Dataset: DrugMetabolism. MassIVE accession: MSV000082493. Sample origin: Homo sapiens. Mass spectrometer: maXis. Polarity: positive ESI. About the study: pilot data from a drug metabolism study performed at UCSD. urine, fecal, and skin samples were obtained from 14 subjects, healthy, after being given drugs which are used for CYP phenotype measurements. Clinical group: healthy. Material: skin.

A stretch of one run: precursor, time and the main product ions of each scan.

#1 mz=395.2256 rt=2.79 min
133.085 = 1000
89.054 = 663
144.072 = 611
393.187 = 565
177.110 = 492
166.088 = 451
211.094 = 340
175.094 = 287
377.195 = 266
134.083 = 250
210.116 = 221
85.058 = 213
333.165 = 205
263.082 = 201
155.099 = 172
273.121 = 152
199.123 = 148
377.167 = 148
283.170 = 143
315.207 = 143
393.121 = 143
266.128 = 139
175.055 = 135
317.198 = 135
335.182 = 135
218.123 = 131
261.044 = 131
261.155 = 131

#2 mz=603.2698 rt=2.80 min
415.164 = 1000
416.168 = 226
263.081 = 121
245.070 = 104
433.180 = 59
227.057 = 46
417.170 = 36

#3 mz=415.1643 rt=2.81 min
415.164 = 1000
263.080 = 542
245.067 = 374
133.084 = 250
413.202 = 181
89.057 = 124
221.138 = 117
155.096 = 96
188.105 = 90
227.059 = 87
281.089 = 66
177.108 = 60
225.106 = 55
220.028 = 54
125.092 = 50
125.053 = 47
209.049 = 47
229.064 = 46
246.085 = 42
284.691 = 41
413.259 = 41
230.098 = 40
368.121 = 40
359.165 = 39
86.059 = 38
231.167 = 38
327.199 = 38
262.151 = 36

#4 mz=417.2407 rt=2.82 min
133.083 = 1000
415.164 = 879
89.055 = 873
166.090 = 793
177.110 = 583
188.101 = 583
263.078 = 486
245.064 = 469
415.103 = 455
221.136 = 307
210.114 = 259
254.138 = 207
227.060 = 179
232.137 = 176
233.084 = 162
281.079 = 148
261.043 = 141
406.254 = 141
223.067 = 138
324.205 = 138
80.052 = 131
188.075 = 131
363.252 = 128
155.094 = 124
163.036 = 124
124.079 = 121
127.072 = 121
90.056 = 117

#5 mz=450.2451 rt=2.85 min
450.246 = 1000
447.736 = 90
144.075 = 42
447.235 = 39
254.140 = 35
448.229 = 33
181.045 = 29
221.140 = 26
309.104 = 25
448.188 = 23
359.145 = 22
177.109 = 20
196.039 = 19
235.129 = 19
279.123 = 19
276.154 = 18
160.988 = 18
185.077 = 18
89.056 = 17
297.030 = 17
325.043 = 16
351.161 = 16
307.059 = 16
133.079 = 15
258.168 = 15
266.150 = 15
159.099 = 15
342.652 = 14

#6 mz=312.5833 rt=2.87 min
149.058 = 1000
181.048 = 586
293.139 = 196
301.074 = 184
133.096 = 175
277.214 = 135
279.138 = 122
83.082 = 120
292.140 = 120
311.017 = 118
165.067 = 112
105.030 = 105
185.082 = 103
93.062 = 91
293.180 = 91
209.107 = 89
291.131 = 82
191.105 = 74
211.083 = 74
236.155 = 72
149.022 = 65
201.166 = 63
204.974 = 63
212.073 = 61
219.058 = 61
271.089 = 61
277.145 = 59
121.059 = 57

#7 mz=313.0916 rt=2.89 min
149.058 = 1000
151.036 = 195
99.039 = 107
127.035 = 84
181.043 = 61
150.066 = 54
169.055 = 49
236.076 = 46
156.092 = 43
295.074 = 43
301.066 = 42
311.257 = 41
93.065 = 40
311.114 = 39
153.089 = 36
261.082 = 36
295.165 = 36
99.074 = 35
109.060 = 35
202.106 = 35
274.002 = 35
286.071 = 35
293.214 = 35
311.080 = 35
217.154 = 34
109.135 = 33
135.075 = 33
260.065 = 33

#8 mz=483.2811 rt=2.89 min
89.055 = 1000
210.115 = 546
166.088 = 537
133.084 = 498
177.112 = 392
481.240 = 365
144.075 = 363
481.273 = 265
188.100 = 262
221.129 = 201
168.102 = 174
121.039 = 147
131.065 = 140
480.263 = 127
283.153 = 115
407.078 = 115
125.059 = 110
447.232 = 103
137.032 = 96
155.093 = 93
125.095 = 91
201.115 = 91
453.659 = 91
479.241 = 91
110.071 = 88
117.094 = 86
261.128 = 86
445.080 = 83

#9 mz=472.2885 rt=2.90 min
133.083 = 1000
89.055 = 520
177.110 = 478
199.123 = 344
155.095 = 304
87.041 = 209
470.275 = 196
221.143 = 194
469.257 = 170
111.069 = 138
131.045 = 119
131.068 = 115
178.109 = 115
222.143 = 101
345.128 = 101
261.110 = 93
80.046 = 79
144.097 = 77
311.161 = 73
169.128 = 71
212.136 = 67
232.128 = 65
276.082 = 65
90.059 = 63
215.025 = 63
380.196 = 63
210.113 = 61
306.146 = 61

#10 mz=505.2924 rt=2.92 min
89.055 = 1000
177.110 = 843
133.082 = 764
144.073 = 674
188.102 = 574
166.088 = 535
254.144 = 412
232.129 = 350
124.075 = 238
210.116 = 236
233.076 = 204
221.132 = 190
505.288 = 190
131.071 = 188
126.125 = 171
107.066 = 167
199.126 = 157
503.264 = 153
502.259 = 146
211.169 = 137
457.146 = 134
165.085 = 111
415.172 = 111
243.147 = 109
167.070 = 107
283.172 = 107
327.207 = 102
458.662 = 100

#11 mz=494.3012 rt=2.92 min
133.082 = 1000
89.054 = 619
155.096 = 583
233.076 = 473
303.028 = 422
177.110 = 335
199.125 = 311
295.081 = 299
124.078 = 257
221.136 = 194
313.089 = 155
285.070 = 143
304.034 = 141
412.150 = 141
151.035 = 134
283.146 = 126
107.065 = 124
267.055 = 121
448.131 = 114
348.223 = 112
235.081 = 107
215.021 = 104
80.055 = 92
219.119 = 92
305.027 = 92
208.130 = 87
346.080 = 87
117.091 = 85

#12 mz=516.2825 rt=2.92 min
516.283 = 1000
307.153 = 158
513.272 = 92
89.055 = 61
211.167 = 55
513.784 = 55
233.080 = 52
209.156 = 51
505.800 = 48
188.098 = 43
303.111 = 39
177.111 = 35
210.114 = 35
166.087 = 35
189.088 = 33
505.284 = 33
305.139 = 31
234.088 = 31
133.085 = 30
137.057 = 29
308.163 = 29
302.990 = 28
514.286 = 27
305.110 = 25
499.247 = 25
103.035 = 25
331.167 = 25
339.237 = 24

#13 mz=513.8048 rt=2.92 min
233.074 = 1000
505.292 = 1000
177.111 = 757
133.082 = 632
300.984 = 588
307.152 = 588
209.151 = 500
210.117 = 500
230.074 = 500
254.136 = 485
505.794 = 427
151.109 = 419
331.095 = 397
512.262 = 375
181.052 = 368
407.165 = 368
191.139 = 360
302.015 = 353
137.074 = 346
305.135 = 331
511.256 = 323
220.991 = 309
234.077 = 309
303.114 = 309
193.158 = 294
161.097 = 265
350.107 = 265
393.216 = 265

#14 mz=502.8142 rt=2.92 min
313.059 = 1000
295.048 = 962
285.063 = 591
133.083 = 336
197.011 = 292
233.076 = 292
177.113 = 288
459.133 = 277
89.053 = 248
267.054 = 243
501.255 = 212
291.117 = 208
221.137 = 195
295.186 = 190
166.092 = 177
126.124 = 168
336.068 = 164
188.103 = 153
181.053 = 146
457.150 = 137
293.170 = 133
210.117 = 124
144.076 = 122
243.149 = 117
314.063 = 113
193.167 = 106
265.167 = 102
501.177 = 93

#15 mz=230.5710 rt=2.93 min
105.029 = 1000
215.022 = 413
197.011 = 368
179.000 = 243
149.057 = 173
207.055 = 169
150.060 = 156
163.025 = 149
225.063 = 134
181.035 = 124
160.989 = 108
106.033 = 70
198.015 = 43
145.016 = 42
212.100 = 41
216.024 = 36

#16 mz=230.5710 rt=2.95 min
105.029 = 1000
215.021 = 452
197.009 = 412
225.065 = 331
149.057 = 318
179.000 = 254
160.991 = 219
163.025 = 174
150.060 = 132
181.034 = 129
207.051 = 118
106.035 = 87
145.013 = 76
208.056 = 58
107.035 = 44
182.041 = 34
180.004 = 32
198.014 = 30
217.025 = 29
151.065 = 25
181.001 = 25
185.042 = 22
211.044 = 22
161.994 = 21
212.101 = 21
97.091 = 21

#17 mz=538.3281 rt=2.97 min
133.084 = 1000
230.069 = 655
221.139 = 592
177.112 = 550
199.123 = 348
89.054 = 286
102.064 = 216
340.126 = 188
477.248 = 188
535.784 = 167
243.154 = 164
325.154 = 164
520.262 = 157
328.121 = 153
124.081 = 150
535.314 = 143
142.097 = 139
205.118 = 139
415.128 = 139
433.136 = 139
536.312 = 139
481.257 = 132
241.085 = 129
325.130 = 122
238.106 = 118
390.125 = 118
433.753 = 118
146.090 = 115

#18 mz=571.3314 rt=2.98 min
365.138 = 1000
133.083 = 448
233.077 = 333
177.110 = 326
89.052 = 287
188.103 = 250
571.326 = 246
232.128 = 234
166.089 = 155
181.047 = 149
265.168 = 145
184.072 = 141
366.127 = 141
285.078 = 126
155.100 = 124
221.137 = 120
365.185 = 114
144.075 = 109
337.112 = 107
372.208 = 107
345.166 = 105
569.301 = 101
134.085 = 99
327.083 = 97
219.125 = 93
363.177 = 93
318.721 = 89
377.197 = 89

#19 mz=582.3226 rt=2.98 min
582.323 = 1000
579.316 = 82
89.056 = 73
144.075 = 48
579.818 = 48
580.356 = 43
188.101 = 41
267.153 = 35
133.084 = 31
276.158 = 29
249.170 = 27
268.153 = 27
421.150 = 27
571.340 = 26
337.111 = 25
166.085 = 24
369.173 = 24
387.229 = 23
177.110 = 23
351.219 = 23
357.131 = 23
393.237 = 23
579.212 = 23
571.820 = 22
247.082 = 20
166.106 = 20
380.094 = 20
325.190 = 19

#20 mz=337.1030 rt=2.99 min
337.104 = 1000
335.182 = 230
335.112 = 21
281.137 = 7
310.053 = 7
198.015 = 7
224.081 = 7
238.096 = 7
257.140 = 7
135.043 = 7
176.070 = 6
223.134 = 6
177.088 = 6
248.106 = 6
151.094 = 5
235.050 = 5
157.069 = 5

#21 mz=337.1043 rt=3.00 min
337.105 = 1000
335.182 = 201
333.357 = 7
111.037 = 7
201.165 = 6
266.098 = 6
279.045 = 6
223.128 = 6
269.037 = 6
327.120 = 5
329.148 = 5
202.112 = 5
204.059 = 5
335.251 = 5

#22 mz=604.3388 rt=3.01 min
604.335 = 1000
89.055 = 231
133.085 = 205
177.110 = 133
181.051 = 76
199.121 = 66
155.093 = 63
265.166 = 62
102.062 = 61
365.136 = 56
601.284 = 52
601.327 = 46
602.341 = 45
131.070 = 44
283.180 = 38
601.842 = 38
335.158 = 38
443.226 = 38
522.321 = 38
335.189 = 37
353.213 = 37
295.153 = 35
359.152 = 35
418.695 = 35
168.108 = 34
181.102 = 34
384.746 = 34
161.099 = 33

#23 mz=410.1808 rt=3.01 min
410.180 = 1000
144.078 = 73
178.111 = 73
124.083 = 67
408.228 = 63
177.110 = 61
133.080 = 60
153.054 = 59
275.071 = 55
395.235 = 49
408.199 = 49
217.110 = 48
329.138 = 48
393.195 = 48
122.058 = 45
392.141 = 45
161.083 = 44
393.262 = 44
292.159 = 40
269.085 = 38
310.176 = 38
327.079 = 38
395.169 = 38
141.021 = 36
246.133 = 36
331.162 = 36
404.661 = 36
111.064 = 35

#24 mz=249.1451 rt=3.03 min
249.144 = 1000
129.049 = 133
205.088 = 60
191.087 = 58
111.080 = 53
208.043 = 49
165.992 = 42
215.144 = 42
221.962 = 42
125.056 = 38
217.008 = 36
232.039 = 36
105.031 = 35
185.919 = 35
186.087 = 31
189.161 = 31
137.051 = 29
185.023 = 29

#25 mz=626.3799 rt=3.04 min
623.032 = 1000
624.031 = 203
541.013 = 63
337.103 = 54
199.122 = 52
133.082 = 48
622.021 = 44
623.360 = 36
177.112 = 27
309.194 = 26
624.292 = 23
478.996 = 22
433.289 = 21

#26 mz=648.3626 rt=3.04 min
337.104 = 1000
648.359 = 490
338.112 = 155
177.111 = 116
265.169 = 80
133.083 = 65
89.054 = 62
243.149 = 59
365.124 = 55
124.079 = 52
351.206 = 50
305.136 = 46
443.201 = 43
377.169 = 36
645.350 = 36
335.183 = 35
216.129 = 34
199.117 = 33
338.072 = 33
175.095 = 33
221.139 = 33
125.057 = 32
646.376 = 32
645.891 = 31
629.862 = 30
331.151 = 29
335.213 = 29
277.102 = 28

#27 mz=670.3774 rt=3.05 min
670.377 = 1000
668.396 = 176
133.084 = 169
144.073 = 153
667.898 = 153
373.880 = 90
577.009 = 90
667.357 = 85
611.360 = 83
341.123 = 81
149.095 = 71
431.253 = 68
173.095 = 66
285.171 = 61
315.178 = 61
387.224 = 61
496.138 = 60
558.014 = 60
386.226 = 58
459.682 = 58
507.938 = 58
151.112 = 56
334.212 = 56
226.090 = 55
365.150 = 55
409.202 = 55
558.728 = 55
372.172 = 53

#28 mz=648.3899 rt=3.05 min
337.105 = 1000
338.109 = 148
102.063 = 137
177.111 = 93
133.082 = 85
89.055 = 71
338.079 = 48
155.099 = 47
283.176 = 44
548.196 = 43
365.131 = 41
305.146 = 40
342.186 = 38
605.374 = 38
256.097 = 36
303.161 = 34
307.186 = 34
340.117 = 34
646.214 = 34
208.127 = 32
645.342 = 32
242.137 = 31
320.204 = 31
435.116 = 31
210.131 = 30
255.154 = 30
295.130 = 30
335.144 = 30

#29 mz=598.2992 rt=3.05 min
598.301 = 1000
184.072 = 751
595.339 = 425
595.256 = 262
596.365 = 190
465.239 = 167
337.103 = 156
245.152 = 150
585.270 = 133
393.121 = 129
123.043 = 126
307.147 = 126
371.143 = 126
409.180 = 126
288.126 = 122
338.106 = 122
463.502 = 119
319.129 = 116
141.087 = 112
144.109 = 112
211.108 = 112
339.202 = 112
358.052 = 112
410.257 = 112
121.069 = 109
191.106 = 109
195.106 = 109
381.210 = 109

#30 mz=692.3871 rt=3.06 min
692.388 = 1000
210.115 = 124
365.163 = 100
81.030 = 84
690.411 = 84
177.106 = 83
125.055 = 78
681.901 = 78
166.084 = 77
381.215 = 73
579.541 = 73
377.153 = 71
676.295 = 67
507.100 = 64
689.916 = 64
343.102 = 63
133.082 = 60
675.971 = 60
265.153 = 58
385.192 = 58
282.089 = 57
165.111 = 56
337.104 = 54
503.161 = 54
149.098 = 53
530.263 = 53
213.132 = 51
571.342 = 51

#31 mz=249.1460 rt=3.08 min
249.145 = 1000
163.109 = 46
227.115 = 44
213.088 = 39
238.101 = 35
129.049 = 30
218.111 = 29
125.091 = 25
115.073 = 24
167.020 = 24
176.067 = 24
205.112 = 24
160.054 = 23
175.000 = 23
234.030 = 23
105.031 = 22
149.133 = 22
191.029 = 22
201.060 = 22
128.067 = 21
130.056 = 20
239.109 = 20
179.066 = 20
204.060 = 20
145.093 = 19
161.990 = 18
185.065 = 18
192.094 = 16

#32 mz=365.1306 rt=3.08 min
363.171 = 1000
332.152 = 910
267.171 = 550
249.147 = 539
335.184 = 483
349.197 = 461
250.152 = 449
363.226 = 449
121.023 = 416
251.122 = 416
249.110 = 404
347.157 = 404
299.104 = 382
146.102 = 371
153.086 = 371
243.107 = 371
293.091 = 371
301.090 = 360
331.174 = 360
175.104 = 348
242.004 = 348
227.168 = 337
348.317 = 337
363.141 = 337
363.211 = 337
160.127 = 326
293.174 = 326
304.167 = 326

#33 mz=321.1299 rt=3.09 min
321.130 = 1000
319.150 = 125
289.130 = 57
307.039 = 50
181.046 = 44
303.178 = 40
305.189 = 39
99.049 = 36
141.017 = 35
133.047 = 34
141.090 = 34
237.077 = 34
105.025 = 33
147.035 = 32
283.148 = 32
275.126 = 31
149.063 = 30
155.079 = 30
96.047 = 28
150.061 = 28
155.108 = 28
173.091 = 28
187.027 = 28
208.051 = 27
231.051 = 27
253.126 = 27
265.074 = 27
123.079 = 26

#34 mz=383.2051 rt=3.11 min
383.207 = 1000
123.040 = 578
381.188 = 309
381.230 = 271
167.065 = 116
381.144 = 116
151.071 = 103
249.038 = 103
239.088 = 90
265.107 = 90
305.138 = 90
321.127 = 88
183.156 = 85
322.207 = 83
313.144 = 80
336.073 = 80
133.096 = 75
281.149 = 75
361.357 = 75
364.188 = 75
161.093 = 73
174.072 = 73
223.110 = 73
379.222 = 73
175.097 = 70
196.099 = 70
367.228 = 70
125.058 = 65

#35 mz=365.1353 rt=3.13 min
365.136 = 1000
363.181 = 138
249.107 = 107
307.150 = 71
225.106 = 46
363.139 = 42
181.101 = 38
235.096 = 38
306.134 = 38
203.129 = 36
243.124 = 36
166.091 = 36
349.202 = 36
99.037 = 35
175.067 = 34
214.088 = 32
181.084 = 31
238.028 = 31
355.202 = 31
291.213 = 29
363.245 = 27
217.138 = 27
222.117 = 27
315.156 = 27
221.005 = 26
197.075 = 25
341.018 = 25
313.135 = 24

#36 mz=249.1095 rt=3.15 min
249.109 = 1000
197.082 = 62
232.072 = 49
204.082 = 42
163.019 = 38
178.995 = 38
152.054 = 34
214.993 = 34
226.014 = 34
171.107 = 32
235.126 = 32
186.134 = 30
210.978 = 29
213.127 = 29
125.103 = 27
223.168 = 27
190.113 = 25
169.121 = 24
172.119 = 20

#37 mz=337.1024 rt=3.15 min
337.104 = 1000
335.184 = 84
335.137 = 15
251.053 = 9
235.175 = 8
205.149 = 8
167.072 = 8
169.129 = 7
300.150 = 7
295.084 = 6
124.034 = 6
300.188 = 6
335.251 = 6
108.075 = 6
285.049 = 6
304.188 = 6
164.919 = 6
241.163 = 6
299.039 = 6
171.111 = 5
197.005 = 5
221.111 = 5

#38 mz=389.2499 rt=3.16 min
389.252 = 1000
387.240 = 39
282.079 = 37
387.150 = 36
336.221 = 34
387.183 = 33
147.047 = 31
359.044 = 31
175.109 = 29
233.081 = 29
315.228 = 29
333.161 = 29
334.226 = 29
281.126 = 27
317.881 = 27
371.203 = 27
340.064 = 26
346.251 = 25
371.160 = 24
123.041 = 23
141.074 = 23
287.193 = 23
353.191 = 23
248.012 = 22
255.142 = 22
237.183 = 21
267.050 = 21
354.204 = 21

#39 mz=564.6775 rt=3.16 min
337.106 = 1000
338.106 = 356
199.121 = 240
249.148 = 237
133.081 = 233
249.114 = 224
155.097 = 196
339.114 = 148
125.095 = 142
184.074 = 142
225.092 = 142
309.184 = 136
365.135 = 136
335.156 = 126
89.056 = 123
177.108 = 120
321.137 = 120
352.070 = 117
234.084 = 107
205.150 = 104
344.091 = 104
351.163 = 104
371.159 = 104
532.268 = 104
547.308 = 98
88.041 = 95
226.081 = 95
323.193 = 95

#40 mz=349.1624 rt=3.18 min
349.163 = 1000
347.185 = 108
207.098 = 30
331.140 = 30
109.103 = 27
123.075 = 26
241.130 = 23
331.195 = 23
164.032 = 22
173.097 = 22
188.059 = 22
225.085 = 22
235.095 = 22
333.213 = 22
262.092 = 21
334.163 = 21
197.116 = 20
249.096 = 20
97.097 = 19
293.170 = 19
294.209 = 19
157.086 = 18
243.132 = 18
261.111 = 18
171.031 = 18
191.110 = 18
193.120 = 18
332.671 = 17

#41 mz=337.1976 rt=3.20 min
337.200 = 1000
335.186 = 289
335.136 = 117
285.105 = 69
295.052 = 69
279.110 = 57
321.105 = 57
237.103 = 56
246.099 = 56
229.044 = 54
123.078 = 53
179.108 = 51
281.113 = 51
139.103 = 49
269.130 = 49
289.089 = 49
227.146 = 48
250.094 = 46
189.044 = 44
264.054 = 44
320.186 = 43
152.064 = 41
271.097 = 41
277.029 = 41
331.160 = 41
80.019 = 39
207.094 = 39
235.173 = 39

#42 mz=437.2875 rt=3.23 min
437.289 = 1000
435.240 = 463
419.278 = 94
263.129 = 85
195.096 = 59
359.233 = 45
249.141 = 41
417.229 = 39
107.085 = 37
359.168 = 37
365.155 = 37
410.244 = 37
377.225 = 36
435.135 = 36
257.150 = 34
183.097 = 33
346.105 = 33
417.270 = 33
89.056 = 32
217.122 = 32
123.077 = 31
143.108 = 31
281.148 = 31
340.209 = 30
349.159 = 30
351.197 = 30
435.052 = 30
233.076 = 29

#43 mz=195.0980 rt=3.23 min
195.097 = 1000
177.099 = 132
135.123 = 91
172.976 = 84
127.004 = 73
135.035 = 68
169.016 = 63
152.055 = 61
167.019 = 61
154.960 = 58
170.950 = 56
133.068 = 53
137.046 = 53
171.953 = 48
147.057 = 46
155.107 = 46
79.048 = 43

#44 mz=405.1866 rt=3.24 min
405.190 = 1000
233.071 = 232
245.138 = 209
243.125 = 168
249.112 = 144
385.148 = 144
191.027 = 129
385.227 = 121
387.203 = 115
403.133 = 109
308.113 = 106
403.175 = 106
123.036 = 103
185.107 = 100
237.155 = 94
156.871 = 91
317.216 = 91
183.133 = 88
287.083 = 85
403.027 = 82
123.082 = 79
155.105 = 79
149.055 = 76
165.091 = 76
222.120 = 71
257.155 = 71
272.165 = 71
386.144 = 71

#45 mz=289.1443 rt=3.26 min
289.141 = 1000
136.009 = 104
155.102 = 94
85.049 = 84
185.081 = 84
227.113 = 84
273.147 = 84
240.021 = 81
95.040 = 78
95.085 = 75
162.990 = 75
183.144 = 71
206.083 = 68
173.011 = 65
203.114 = 65
81.027 = 62
232.142 = 62
253.171 = 62
263.019 = 62
269.171 = 62
285.022 = 58
285.066 = 58
211.127 = 55

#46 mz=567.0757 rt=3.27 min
337.106 = 1000
565.367 = 672
565.287 = 370
565.258 = 302
564.355 = 299
168.106 = 263
133.083 = 254
365.136 = 229
89.054 = 195
338.110 = 153
565.201 = 147
149.096 = 138
267.156 = 136
564.067 = 133
177.113 = 127
277.175 = 121
309.155 = 113
335.176 = 107
451.172 = 102
325.923 = 93
407.228 = 93
564.287 = 93
166.092 = 90
193.099 = 90
362.209 = 90
366.180 = 90
379.208 = 90
241.150 = 88

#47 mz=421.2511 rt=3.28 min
419.244 = 1000
419.199 = 352
419.292 = 222
251.076 = 197
149.053 = 155
283.023 = 141
265.138 = 130
279.127 = 123
403.193 = 123
181.046 = 113
209.154 = 113
375.115 = 113
228.955 = 109
266.134 = 106
279.156 = 106
361.176 = 106
80.017 = 102
123.040 = 102
190.117 = 102
363.089 = 102
383.258 = 102
389.226 = 99
405.738 = 95
414.116 = 95
419.740 = 95
205.051 = 92
290.011 = 92
377.029 = 92

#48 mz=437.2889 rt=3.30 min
437.288 = 1000
435.274 = 327
435.230 = 245
435.154 = 67
164.071 = 56
211.096 = 53
230.076 = 53
377.194 = 53
430.699 = 51
161.127 = 48
205.080 = 48
372.242 = 47
373.148 = 46
111.077 = 43
305.189 = 40
214.041 = 38
308.196 = 38
345.132 = 38
369.126 = 38
109.064 = 37
277.141 = 37
266.963 = 36
97.095 = 35
117.106 = 35
244.074 = 35
329.127 = 35
403.085 = 35
159.047 = 33

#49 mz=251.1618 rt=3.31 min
251.161 = 1000
197.060 = 45
216.033 = 43
153.065 = 42
239.059 = 36
149.073 = 34
229.108 = 34
160.053 = 33
170.986 = 33
180.095 = 32
195.085 = 32
141.051 = 31
223.094 = 31
242.125 = 31
168.066 = 27
218.010 = 27
135.111 = 26
152.113 = 26
209.113 = 25
235.126 = 25
197.128 = 24
224.110 = 24
233.065 = 24
148.049 = 23
160.985 = 23
137.096 = 21
235.177 = 21
131.000 = 20

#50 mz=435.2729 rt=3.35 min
435.272 = 1000
433.257 = 298
433.217 = 150
191.070 = 42
335.185 = 39
377.229 = 38
433.171 = 38
319.162 = 37
417.258 = 36
220.971 = 31
285.070 = 31
277.214 = 31
122.098 = 30
309.058 = 30
348.127 = 30
429.954 = 29
163.083 = 27
365.189 = 27
209.081 = 26
225.108 = 26
287.179 = 25
315.202 = 24
397.214 = 24
416.661 = 24
197.139 = 23
149.056 = 22
183.097 = 22
253.186 = 22

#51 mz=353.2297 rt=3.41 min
353.231 = 1000
351.211 = 152
351.178 = 131
333.210 = 50
268.139 = 45
287.205 = 30
289.068 = 30
297.122 = 30
165.078 = 29
201.020 = 29
180.076 = 28
301.232 = 28
335.215 = 28
95.036 = 27
97.060 = 27
234.120 = 27
307.137 = 26
351.254 = 26
239.116 = 25
279.137 = 25
145.985 = 24
163.086 = 24
217.076 = 24
217.122 = 24
221.109 = 24
315.223 = 24
337.190 = 24
93.063 = 22
